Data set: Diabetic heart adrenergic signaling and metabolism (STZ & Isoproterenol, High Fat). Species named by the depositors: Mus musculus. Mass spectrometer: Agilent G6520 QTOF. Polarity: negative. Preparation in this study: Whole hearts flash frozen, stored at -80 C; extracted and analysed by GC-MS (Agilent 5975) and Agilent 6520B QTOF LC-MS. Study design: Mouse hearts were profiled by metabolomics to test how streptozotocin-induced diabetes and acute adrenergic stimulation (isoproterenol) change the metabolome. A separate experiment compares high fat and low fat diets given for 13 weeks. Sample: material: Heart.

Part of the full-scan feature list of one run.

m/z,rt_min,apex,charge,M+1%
233.001,0.48,1.7e3,-,-
272.884,0.52,1.4e3,-,-
289.058,0.52,1.3e3,1,32
247.046,0.67,1.7e3,-,-
289.057,0.67,1.3e3,-,-
248.973,0.73,1.3e3,-,-
443.132,0.76,1.7e3,1,39
442.137,0.95,1.3e3,-,-
233.002,1.11,1.5e3,-,-
233.043,1.23,1.4e3,-,-
442.137,1.25,1.4e3,-,-
247.047,1.43,1.6e3,-,-
285.100,1.43,1.3e3,-,-
211.079,1.51,2.3e3,-,-
289.060,1.56,1.4e3,-,-
635.210,1.59,1.4e3,-,-
122.969,1.63,6.3e3,-,-
473.276,1.63,1.4e3,-,-
432.258,1.63,1.3e3,-,-
275.106,1.64,1.6e3,-,-
345.092,1.66,5.6e3,-,-
388.135,1.66,2.6e3,-,-
339.037,1.66,2.2e3,-,-
233.046,1.66,2.1e3,-,-
276.050,1.66,1.9e3,-,-
503.273,1.66,1.7e3,-,-
331.105,1.66,1.7e3,-,-
233.002,1.66,1.5e3,-,-
389.130,1.66,1.5e3,-,-
402.145,1.66,1.4e3,-,-
502.254,1.66,1.4e3,-,-
390.132,1.66,1.4e3,-,-
517.269,1.66,1.3e3,-,-
432.265,1.66,1.3e3,-,-
274.054,1.68,4.0e3,-,-
116.967,1.68,2.5e3,-,-
515.278,1.68,1.7e3,-,-
472.250,1.68,1.6e3,-,-
317.098,1.68,1.6e3,-,-
329.095,1.68,1.6e3,-,-
